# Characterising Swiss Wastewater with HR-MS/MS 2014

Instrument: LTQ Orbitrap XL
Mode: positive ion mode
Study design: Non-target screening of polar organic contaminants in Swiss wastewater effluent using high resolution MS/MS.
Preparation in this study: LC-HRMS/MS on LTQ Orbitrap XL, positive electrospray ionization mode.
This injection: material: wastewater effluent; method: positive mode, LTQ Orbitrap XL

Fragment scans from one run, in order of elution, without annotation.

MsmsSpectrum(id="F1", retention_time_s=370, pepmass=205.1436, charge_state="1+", MZ=[82.917, 89.069, 105.007, 106.938, 117.007, 119.068, 122.953, 124.990, 129.018, 132.949, 134.849, 136.942, 139.115, 144.919, 147.036, 149.039, 150.961, 160.996, 163.041, 164.010, 165.022, 170.846, 175.142, 177.180, 179.038, 188.901, 189.985, 192.041], h=[21, 111, 31, 66, 25, 71, 28, 28, 39, 225, 49, 106, 22, 135, 54, 64, 344, 681, 49, 53, 203, 37, 65, 24, 332, 1000, 88, 97])

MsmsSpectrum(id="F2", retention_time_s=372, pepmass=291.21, MZ=[126.100, 151.057, 165.916, 176.999, 192.087, 199.012, 202.948, 204.984, 217.142, 226.980, 228.951, 230.973, 231.942, 233.012, 235.113, 243.162, 244.952, 246.119, 246.912, 248.069, 249.145, 254.990, 259.100, 259.970, 263.024, 272.998, 273.962, 276.148], h=[59, 37, 79, 56, 44, 40, 86, 38, 80, 65, 60, 217, 77, 62, 38, 39, 315, 51, 142, 700, 110, 105, 57, 507, 179, 1000, 140, 52])

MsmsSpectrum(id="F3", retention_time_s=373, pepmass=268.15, MZ=[115.950, 116.957, 118.031, 141.905, 142.862, 143.859, 162.961, 163.984, 187.967, 189.003, 189.930, 194.088, 204.033, 208.016, 212.005, 222.009, 223.916, 224.989, 226.001, 232.048, 233.031, 235.996, 236.887, 237.955, 240.086, 250.009, 251.002, 253.070], h=[101, 224, 85, 47, 104, 48, 85, 112, 68, 240, 366, 40, 40, 85, 307, 214, 49, 108, 112, 77, 107, 650, 80, 240, 109, 836, 1000, 41])

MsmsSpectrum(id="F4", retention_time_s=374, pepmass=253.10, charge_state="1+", MZ=[174.865, 176.890, 188.984, 197.057, 206.973, 207.963, 209.006, 209.932, 217.036, 220.950, 225.035, 234.953, 235.944], h=[15, 11, 18, 17, 25, 134, 17, 1000, 15, 12, 11, 168, 256])

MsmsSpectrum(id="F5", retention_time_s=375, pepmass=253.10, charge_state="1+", MZ=[61.063, 72.904, 75.087, 85.907, 143.877, 180.080, 182.096, 208.075, 209.082, 210.091, 230.191, 253.098], h=[10, 12, 11, 11, 13, 114, 67, 366, 33, 1000, 11, 24])

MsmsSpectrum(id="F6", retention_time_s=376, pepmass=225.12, MZ=[92.983, 121.035, 123.029, 123.970, 129.026, 138.897, 140.964, 146.973, 148.853, 150.893, 160.975, 163.081, 165.059, 167.180, 167.884, 168.918, 178.893, 180.013, 180.986, 182.005, 182.927, 189.113, 192.942, 196.929, 198.045, 206.973, 208.177, 209.993], h=[22, 19, 19, 21, 40, 20, 35, 26, 30, 49, 34, 22, 82, 56, 33, 51, 295, 25, 391, 99, 170, 53, 33, 178, 30, 1000, 41, 73])

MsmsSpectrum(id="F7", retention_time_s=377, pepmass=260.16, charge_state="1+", MZ=[85.926, 97.922, 115.966, 128.968, 132.065, 140.969, 154.898, 157.051, 164.998, 175.040, 182.884, 189.931, 200.064, 200.974, 201.952, 204.019, 214.038, 215.028, 215.990, 217.123, 217.959, 223.984, 224.878, 228.013, 231.952, 232.912, 242.026, 242.933], h=[46, 139, 698, 28, 56, 70, 72, 306, 36, 20, 1000, 34, 46, 50, 33, 29, 122, 26, 31, 27, 197, 23, 93, 45, 102, 18, 595, 283])

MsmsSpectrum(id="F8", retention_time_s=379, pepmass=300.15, MZ=[120.959, 134.147, 162.107, 170.799, 199.934, 210.883, 214.055, 218.036, 219.936, 221.000, 226.084, 227.969, 229.975, 234.101, 237.107, 239.840, 242.133, 254.104, 254.970, 256.003, 256.956, 258.054, 264.198, 267.956, 272.164, 282.098, 282.947, 285.145], h=[174, 57, 57, 37, 52, 79, 33, 71, 134, 60, 66, 96, 35, 50, 70, 103, 143, 415, 177, 228, 85, 99, 47, 81, 243, 1000, 324, 164])

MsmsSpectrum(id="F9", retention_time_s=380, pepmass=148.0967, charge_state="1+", MZ=[78.895, 106.949, 120.858, 122.029, 131.907, 132.894], h=[301, 1000, 11, 33, 34, 448])

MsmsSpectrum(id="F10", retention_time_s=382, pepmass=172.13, MZ=[70.958, 72.054, 72.983, 74.053, 83.036, 87.928, 88.954, 90.026, 96.027, 97.968, 99.859, 112.048, 114.000, 123.941, 126.049, 127.897, 129.026, 130.026, 139.831, 143.097, 144.072, 153.938, 155.006, 156.866], h=[23, 53, 102, 45, 74, 31, 271, 155, 21, 19, 29, 25, 11, 169, 170, 323, 43, 609, 930, 33, 112, 1000, 932, 18])

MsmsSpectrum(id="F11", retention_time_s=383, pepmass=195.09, MZ=[84.118, 88.882, 93.948, 96.880, 107.081, 107.931, 109.012, 110.038, 121.032, 125.045, 133.090, 134.989, 136.899, 137.878, 138.820, 145.150, 149.007, 151.054, 153.041, 154.057, 159.034, 160.945, 162.895, 165.954, 166.998, 176.937, 179.955], h=[11, 27, 19, 15, 16, 32, 13, 15, 88, 94, 61, 148, 32, 659, 56, 15, 257, 78, 124, 38, 13, 50, 141, 18, 438, 1000, 47])

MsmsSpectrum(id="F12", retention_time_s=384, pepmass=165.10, MZ=[72.965, 79.058, 91.036, 91.932, 94.925, 106.998, 107.914, 108.898, 119.037, 120.059, 120.995, 121.993, 122.905, 134.996, 136.953, 146.929, 147.978], h=[14, 20, 63, 46, 16, 15, 13, 25, 368, 14, 24, 14, 431, 10, 170, 1000, 32])

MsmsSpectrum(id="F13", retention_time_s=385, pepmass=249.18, MZ=[122.979, 134.994, 139.972, 148.932, 158.908, 162.182, 166.997, 170.825, 173.119, 175.063, 179.181, 182.009, 185.114, 186.965, 189.122, 190.981, 192.971, 202.948, 205.008, 207.016, 213.148, 217.157, 218.082, 219.186, 220.873, 230.954, 232.056, 234.031], h=[20, 20, 20, 23, 30, 18, 35, 26, 23, 87, 17, 21, 23, 22, 124, 20, 53, 225, 79, 97, 66, 38, 36, 28, 199, 1000, 396, 263])

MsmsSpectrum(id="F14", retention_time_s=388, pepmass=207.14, MZ=[71.950, 83.120, 88.916, 118.914, 121.072, 129.019, 132.971, 135.053, 136.984, 139.032, 144.943, 146.975, 147.855, 149.120, 149.987, 150.958, 161.010, 162.204, 162.929, 164.928, 171.088, 174.952, 176.962, 178.064, 179.000, 188.961, 189.976, 191.963], h=[44, 33, 164, 64, 44, 39, 354, 130, 143, 62, 322, 234, 31, 109, 51, 604, 768, 105, 117, 665, 107, 64, 346, 41, 389, 1000, 143, 199])

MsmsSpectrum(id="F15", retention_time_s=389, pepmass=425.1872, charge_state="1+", MZ=[126.026, 171.992, 305.273, 335.065, 340.955, 363.141, 365.085, 371.238, 375.163, 377.117, 381.380, 389.170, 393.279, 397.194, 407.062, 408.107], h=[278, 38, 25, 105, 36, 18, 18, 59, 18, 1000, 18, 292, 33, 17, 426, 24])

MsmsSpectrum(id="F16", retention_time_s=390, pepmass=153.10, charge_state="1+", MZ=[59.041, 76.995, 82.000, 82.904, 83.968, 85.083, 92.891, 94.901, 96.928, 107.064, 107.992, 109.079, 110.001, 110.927, 111.951, 120.886, 124.984, 134.951, 138.975], h=[25, 80, 11, 85, 346, 15, 192, 186, 146, 262, 49, 422, 99, 355, 38, 153, 580, 1000, 35])

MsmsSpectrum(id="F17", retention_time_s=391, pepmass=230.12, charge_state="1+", MZ=[97.916, 120.834, 142.993, 145.069, 146.056, 146.876, 148.059, 156.065, 157.109, 159.013, 161.969, 165.922, 167.021, 170.019, 171.182, 173.941, 183.993, 185.033, 186.125, 187.086, 187.953, 197.989, 200.907, 201.975, 202.972, 211.960, 212.913, 215.004], h=[55, 73, 21, 76, 24, 1000, 43, 38, 50, 39, 33, 22, 23, 91, 27, 331, 150, 71, 24, 50, 343, 119, 21, 424, 198, 893, 348, 56])

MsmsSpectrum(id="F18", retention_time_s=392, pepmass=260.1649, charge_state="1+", MZ=[86.111, 97.914, 115.911, 129.036, 131.978, 140.913, 155.054, 156.890, 165.049, 171.929, 182.938, 197.990, 199.154, 200.060, 201.018, 202.063, 203.930, 213.938, 215.131, 216.051, 218.023, 223.981, 224.947, 227.971, 229.955, 232.035, 241.980, 242.990], h=[34, 154, 653, 25, 41, 66, 76, 314, 40, 19, 1000, 20, 22, 43, 24, 21, 42, 122, 24, 65, 277, 34, 113, 49, 20, 89, 663, 325])

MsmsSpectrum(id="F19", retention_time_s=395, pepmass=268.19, MZ=[89.117, 91.931, 112.085, 130.037, 174.053, 181.052, 209.046, 221.101, 227.056, 237.041, 250.072, 255.049, 256.752], h=[41, 41, 44, 40, 38, 46, 302, 40, 738, 1000, 198, 97, 50])

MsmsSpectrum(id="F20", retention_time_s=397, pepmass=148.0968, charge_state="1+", MZ=[104.885, 106.975, 107.958, 117.032, 121.086, 122.125, 122.932, 131.898, 132.991], h=[289, 167, 32, 64, 24, 121, 268, 1000, 204])

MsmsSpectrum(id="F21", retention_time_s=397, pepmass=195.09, MZ=[69.035, 97.964, 109.032, 109.942, 111.017, 121.042, 122.996, 123.984, 131.948, 132.977, 136.892, 137.841, 138.950, 143.045, 148.934, 149.999, 150.876, 152.119, 153.050, 158.992, 162.985, 165.044, 165.884, 167.025, 176.990, 177.906, 180.036], h=[10, 13, 19, 99, 24, 124, 49, 24, 11, 82, 40, 1000, 28, 12, 179, 23, 57, 12, 135, 61, 337, 35, 37, 327, 874, 77, 209])

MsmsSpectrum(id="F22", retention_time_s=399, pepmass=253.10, MZ=[166.982, 171.039, 177.014, 179.078, 189.106, 191.017, 193.061, 196.943, 207.137, 207.948, 209.098, 209.964, 211.032, 217.053, 220.872, 224.930, 234.987, 235.926, 238.120], h=[63, 10, 14, 23, 13, 15, 16, 48, 53, 86, 34, 1000, 16, 37, 89, 20, 340, 177, 16])

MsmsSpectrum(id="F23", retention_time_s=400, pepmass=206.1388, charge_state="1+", MZ=[88.932, 90.989, 100.963, 119.039, 121.008, 122.952, 129.036, 132.033, 132.911, 137.029, 137.997, 145.072, 146.966, 148.935, 150.954, 161.005, 162.079, 162.974, 164.107, 164.946, 171.053, 175.062, 177.033, 178.138, 178.998, 188.959, 190.071, 192.049], h=[53, 94, 104, 57, 33, 34, 881, 323, 298, 458, 32, 90, 186, 106, 360, 430, 49, 137, 81, 368, 206, 200, 46, 64, 623, 1000, 82, 185])

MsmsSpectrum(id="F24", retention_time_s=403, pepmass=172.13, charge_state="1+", MZ=[67.016, 72.887, 84.075, 84.892, 85.892, 88.902, 89.926, 93.078, 95.980, 98.003, 108.934, 111.962, 118.964, 124.992, 126.047, 127.985, 129.025, 130.017, 136.045, 136.990, 140.961, 144.144, 153.981, 155.001], h=[25, 13, 15, 188, 201, 84, 34, 11, 26, 35, 96, 11, 17, 13, 117, 97, 80, 142, 26, 71, 12, 31, 1000, 208])

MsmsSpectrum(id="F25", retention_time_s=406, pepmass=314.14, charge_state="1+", MZ=[188.925, 198.060, 213.110, 225.083, 229.221, 232.220, 234.073, 236.098, 241.209, 243.947, 249.914, 254.116, 255.062, 256.206, 257.199, 261.039, 268.003, 270.100, 271.052, 272.073, 278.983, 280.924, 282.121, 285.110, 286.031, 295.984, 296.991, 299.108], h=[31, 36, 27, 23, 25, 67, 24, 34, 38, 29, 23, 167, 68, 38, 34, 105, 249, 135, 99, 121, 30, 22, 68, 22, 56, 1000, 401, 26])

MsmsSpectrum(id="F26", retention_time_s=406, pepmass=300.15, MZ=[162.982, 169.944, 170.973, 192.972, 198.045, 200.778, 210.123, 210.960, 213.979, 227.224, 227.950, 230.013, 232.183, 238.064, 240.106, 243.924, 253.974, 256.069, 258.016, 264.074, 265.057, 268.071, 269.945, 271.315, 272.016, 281.954, 283.087, 285.027], h=[42, 61, 60, 97, 48, 47, 89, 211, 64, 43, 100, 56, 76, 96, 255, 100, 257, 183, 172, 49, 52, 143, 71, 70, 180, 1000, 216, 51])

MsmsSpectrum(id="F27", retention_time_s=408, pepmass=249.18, MZ=[103.926, 137.024, 147.019, 149.932, 151.011, 158.992, 160.992, 165.011, 167.139, 175.096, 177.014, 178.900, 184.989, 186.998, 188.876, 191.069, 193.028, 203.010, 203.947, 204.865, 206.911, 213.096, 214.103, 216.959, 220.961, 231.017, 232.045, 234.006], h=[26, 23, 27, 16, 30, 27, 71, 130, 16, 37, 53, 24, 34, 34, 78, 46, 43, 462, 40, 33, 109, 67, 21, 76, 214, 1000, 25, 53])

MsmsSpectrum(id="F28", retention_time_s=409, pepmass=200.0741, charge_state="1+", MZ=[83.917, 91.013, 91.944, 123.036, 124.085, 129.987, 131.927, 133.878, 142.110, 145.998, 154.873, 156.848, 157.996, 160.049, 169.927, 171.849, 174.008, 183.911, 185.114, 186.848], h=[13, 26, 14, 11, 157, 42, 152, 12, 12, 241, 12, 1000, 21, 125, 30, 48, 325, 155, 21, 16])

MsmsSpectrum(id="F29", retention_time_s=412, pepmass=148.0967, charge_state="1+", MZ=[71.950, 88.083, 104.898, 106.985, 107.861, 114.000, 121.832, 123.069, 131.996, 132.893, 134.951], h=[111, 34, 237, 462, 71, 33, 1000, 268, 670, 272, 80])

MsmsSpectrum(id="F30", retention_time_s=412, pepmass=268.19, MZ=[101.970, 194.074, 204.012, 206.005, 206.913, 208.861, 221.976, 222.991, 224.112, 224.922, 226.056, 232.056, 233.011, 236.025, 236.930, 237.982, 239.976, 249.923, 250.974], h=[24, 13, 11, 18, 187, 33, 26, 38, 14, 16, 20, 19, 22, 22, 192, 12, 17, 1000, 214])

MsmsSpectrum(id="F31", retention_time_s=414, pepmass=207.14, MZ=[69.019, 71.935, 97.001, 100.923, 104.970, 128.947, 132.992, 136.945, 139.097, 145.056, 146.990, 149.070, 150.996, 160.969, 164.979, 170.987, 174.900, 178.948, 188.966, 191.983], h=[24, 13, 18, 58, 16, 1000, 15, 287, 15, 11, 26, 40, 27, 33, 43, 161, 135, 240, 191, 14])

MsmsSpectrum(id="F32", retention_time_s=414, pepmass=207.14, MZ=[55.973, 69.030, 76.091, 96.055, 97.061, 101.087, 104.001, 105.007, 105.069, 119.086, 123.081, 124.153, 129.118, 132.032, 137.063, 142.861, 143.076, 143.108, 147.029, 161.057, 171.140, 175.060, 179.085], h=[20, 62, 49, 47, 116, 358, 466, 460, 48, 41, 30, 21, 1000, 645, 701, 18, 20, 53, 29, 24, 252, 87, 178])

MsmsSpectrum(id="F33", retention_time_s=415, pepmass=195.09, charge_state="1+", MZ=[81.960, 89.044, 106.957, 108.906, 110.885, 112.951, 119.017, 120.858, 123.007, 124.903, 130.834, 132.974, 134.943, 136.049, 137.896, 139.133, 149.024, 151.073, 152.153, 152.983, 159.019, 163.015, 165.132, 166.046, 167.016, 176.994, 178.001, 180.084], h=[13, 60, 44, 16, 41, 60, 25, 44, 67, 36, 22, 126, 208, 15, 847, 38, 280, 86, 44, 177, 58, 41, 34, 23, 165, 1000, 124, 117])

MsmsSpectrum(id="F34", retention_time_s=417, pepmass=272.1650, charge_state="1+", MZ=[87.880, 134.002, 154.967, 165.107, 165.971, 166.933, 172.204, 182.954, 185.943, 198.013, 198.951, 208.101, 210.207, 210.986, 211.903, 213.068, 215.000, 216.245, 226.077, 227.978, 228.924, 230.112, 239.998, 243.913, 253.966, 254.986, 257.039], h=[158, 12, 16, 13, 16, 1000, 53, 344, 25, 11, 18, 10, 23, 13, 26, 13, 23, 27, 71, 27, 17, 22, 23, 44, 337, 53, 24])

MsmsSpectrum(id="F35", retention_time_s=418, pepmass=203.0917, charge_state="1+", MZ=[117.009, 129.025, 133.092, 143.112, 145.064, 146.992, 156.912, 158.954, 161.090, 170.089, 170.981, 173.033, 175.053, 184.964, 186.180, 187.992], h=[14, 22, 47, 16, 36, 68, 1000, 73, 174, 17, 41, 12, 212, 311, 11, 15])

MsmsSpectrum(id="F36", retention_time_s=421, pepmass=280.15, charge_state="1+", MZ=[143.921, 178.071, 189.919, 191.084, 193.053, 194.964, 203.032, 206.121, 207.009, 212.047, 216.085, 217.920, 219.964, 220.974, 233.095, 234.032, 234.948, 236.076, 237.119, 237.987, 243.967, 246.200, 247.955, 249.029, 252.131, 262.018, 263.088, 265.101], h=[18, 12, 21, 12, 13, 16, 20, 48, 12, 25, 20, 30, 94, 13, 23, 221, 34, 71, 20, 58, 48, 11, 134, 13, 70, 1000, 98, 28])

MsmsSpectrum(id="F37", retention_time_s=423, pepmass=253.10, MZ=[159.187, 160.952, 162.901, 166.949, 170.974, 175.089, 179.015, 181.051, 189.013, 191.021, 192.951, 194.928, 196.952, 204.908, 207.028, 208.035, 208.957, 209.980, 210.894, 217.059, 220.830, 225.030, 235.025, 235.934, 238.130], h=[10, 13, 31, 118, 30, 12, 28, 36, 52, 22, 71, 16, 100, 11, 137, 11, 82, 1000, 31, 75, 40, 66, 624, 148, 27])

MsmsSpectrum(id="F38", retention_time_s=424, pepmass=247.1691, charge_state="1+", MZ=[91.089, 99.967, 123.078, 144.946, 150.078, 160.852, 164.033, 164.854, 171.039, 175.048, 179.033, 185.078, 186.835, 188.988, 190.920, 192.993, 200.947, 202.981, 204.031, 205.025, 206.128, 207.086, 212.926, 217.045, 221.070, 230.964, 231.986, 234.092], h=[28, 42, 29, 43, 25, 82, 21, 235, 26, 90, 38, 76, 26, 97, 27, 71, 24, 337, 25, 124, 27, 215, 98, 32, 118, 1000, 35, 71])

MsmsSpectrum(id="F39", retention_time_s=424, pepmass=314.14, MZ=[150.047, 185.008, 223.985, 228.062, 230.002, 240.072, 244.079, 254.027, 256.139, 268.040, 269.126, 270.069, 271.113, 271.910, 278.936, 281.992, 283.230, 285.117, 286.045, 296.012, 296.985], h=[11, 13, 12, 12, 22, 14, 1000, 18, 22, 68, 11, 43, 19, 23, 28, 19, 15, 15, 48, 268, 112])

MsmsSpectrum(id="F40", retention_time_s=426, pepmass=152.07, MZ=[56.990, 93.883, 96.031, 108.960, 110.040, 119.897, 123.146, 124.006, 133.909, 135.006], h=[18, 18, 29, 99, 140, 1000, 25, 206, 75, 238])

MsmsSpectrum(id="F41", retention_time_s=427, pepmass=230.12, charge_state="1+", MZ=[71.992, 89.969, 119.950, 134.018, 145.029, 147.142, 147.990, 151.876, 156.008, 158.995, 160.174, 161.976, 167.030, 170.068, 170.964, 173.896, 183.914, 185.015, 185.946, 186.977, 187.993, 194.905, 198.014, 201.047, 201.946, 211.986, 212.965, 214.956], h=[39, 81, 16, 21, 58, 29, 26, 46, 24, 44, 24, 31, 21, 45, 74, 242, 128, 28, 27, 62, 1000, 28, 40, 17, 211, 573, 314, 23])

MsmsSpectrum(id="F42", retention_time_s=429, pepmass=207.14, MZ=[71.949, 88.922, 94.898, 97.112, 101.024, 107.039, 119.081, 123.013, 124.983, 128.994, 131.928, 132.932, 137.001, 144.930, 146.974, 148.955, 151.065, 157.093, 159.069, 161.010, 163.060, 164.975, 171.049, 174.923, 179.006, 188.930, 190.068, 191.887], h=[66, 48, 24, 42, 27, 50, 36, 54, 22, 332, 94, 148, 188, 72, 126, 78, 184, 25, 31, 196, 39, 136, 113, 110, 237, 1000, 79, 74])

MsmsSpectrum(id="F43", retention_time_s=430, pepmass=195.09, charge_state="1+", MZ=[88.916, 92.913, 108.915, 109.890, 110.947, 113.042, 119.149, 120.955, 123.083, 124.869, 130.960, 133.054, 134.962, 136.042, 136.995, 137.948, 138.986, 148.998, 150.902, 152.983, 159.110, 162.972, 164.940, 165.951, 166.938, 176.896, 178.029, 179.979], h=[20, 19, 12, 18, 17, 14, 12, 38, 13, 32, 30, 37, 78, 29, 33, 441, 57, 215, 36, 78, 34, 83, 30, 12, 103, 1000, 51, 46])

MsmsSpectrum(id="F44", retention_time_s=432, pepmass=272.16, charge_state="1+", MZ=[87.930, 132.005, 143.936, 152.093, 166.076, 166.983, 171.005, 172.182, 173.140, 176.159, 182.925, 187.044, 197.891, 198.984, 212.133, 214.162, 215.141, 215.958, 225.938, 227.990, 229.103, 230.031, 240.047, 242.028, 243.992, 253.936, 254.979, 256.912], h=[150, 13, 26, 14, 13, 1000, 15, 20, 30, 17, 307, 14, 15, 74, 15, 18, 38, 44, 130, 41, 15, 79, 29, 15, 130, 343, 94, 44])

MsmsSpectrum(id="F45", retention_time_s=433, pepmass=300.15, MZ=[95.943, 175.044, 184.997, 196.927, 201.050, 211.077, 211.933, 215.014, 215.960, 226.038, 236.119, 236.995, 240.097, 242.016, 243.970, 253.996, 254.981, 255.896, 257.080, 258.095, 264.049, 265.005, 268.043, 271.104, 272.062, 282.017, 282.931, 285.068], h=[33, 52, 34, 35, 24, 52, 47, 56, 32, 58, 118, 336, 121, 56, 33, 177, 34, 28, 27, 174, 47, 211, 107, 24, 136, 1000, 615, 66])

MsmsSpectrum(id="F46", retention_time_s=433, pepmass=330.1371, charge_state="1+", MZ=[203.015, 207.045, 216.942, 225.004, 229.000, 238.906, 240.993, 242.998, 245.084, 248.973, 257.044, 259.066, 266.969, 269.065, 271.026, 271.929, 273.064, 275.053, 284.988, 287.099, 289.055, 295.032, 299.099, 303.011, 313.042, 313.918, 315.266, 316.027], h=[32, 25, 32, 27, 21, 31, 30, 34, 31, 40, 34, 52, 65, 57, 73, 77, 121, 40, 198, 131, 33, 55, 70, 71, 1000, 80, 22, 50])

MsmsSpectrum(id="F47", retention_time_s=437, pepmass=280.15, MZ=[164.017, 166.127, 167.967, 190.103, 192.106, 202.856, 206.098, 207.851, 211.909, 215.990, 218.009, 219.962, 221.018, 223.112, 223.957, 233.095, 234.040, 235.039, 236.038, 238.064, 244.058, 248.069, 250.970, 252.031, 253.009, 261.992, 263.085, 265.027], h=[25, 22, 21, 22, 21, 37, 20, 28, 85, 74, 23, 69, 27, 22, 22, 53, 292, 60, 63, 81, 71, 218, 28, 349, 31, 1000, 319, 86])

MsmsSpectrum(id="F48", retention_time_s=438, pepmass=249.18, MZ=[137.001, 143.021, 145.100, 157.032, 161.023, 163.025, 164.962, 171.093, 172.911, 174.988, 177.091, 178.996, 185.139, 186.991, 189.016, 190.923, 192.841, 203.028, 204.118, 205.150, 206.060, 206.967, 212.919, 217.111, 218.996, 221.100, 230.994, 234.033], h=[16, 16, 20, 15, 36, 15, 30, 19, 27, 53, 14, 46, 39, 42, 95, 72, 43, 190, 24, 42, 29, 69, 52, 29, 16, 122, 1000, 14])

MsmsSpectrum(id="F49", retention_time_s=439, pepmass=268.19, MZ=[118.013, 131.968, 158.979, 181.974, 192.949, 196.009, 204.076, 205.949, 207.075, 208.078, 209.097, 210.023, 212.155, 221.884, 223.033, 223.878, 225.021, 226.079, 231.893, 233.078, 236.073, 236.855, 237.892, 239.274, 240.049, 249.935, 251.003, 253.088], h=[29, 30, 84, 27, 49, 33, 32, 37, 35, 97, 47, 31, 42, 229, 86, 45, 55, 109, 44, 108, 80, 79, 35, 29, 149, 1000, 828, 59])

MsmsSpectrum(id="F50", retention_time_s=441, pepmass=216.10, MZ=[103.926, 106.989, 107.904, 114.054, 119.072, 132.073, 133.014, 136.941, 145.007, 146.025, 153.087, 155.127, 155.940, 156.920, 159.998, 169.962, 171.080, 172.006, 173.166, 174.009, 175.056, 180.925, 183.967, 187.219, 188.080, 197.987, 198.984, 200.988], h=[18, 39, 18, 21, 30, 17, 59, 15, 16, 31, 17, 29, 36, 576, 43, 91, 71, 23, 27, 353, 17, 20, 68, 53, 394, 1000, 217, 66])

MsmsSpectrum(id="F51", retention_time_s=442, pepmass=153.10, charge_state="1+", MZ=[68.949, 81.116, 83.002, 83.976, 95.039, 106.970, 108.940, 110.953, 120.991, 122.941, 124.167, 124.954, 134.877, 135.947], h=[32, 42, 59, 243, 216, 160, 144, 92, 197, 38, 23, 235, 1000, 140])
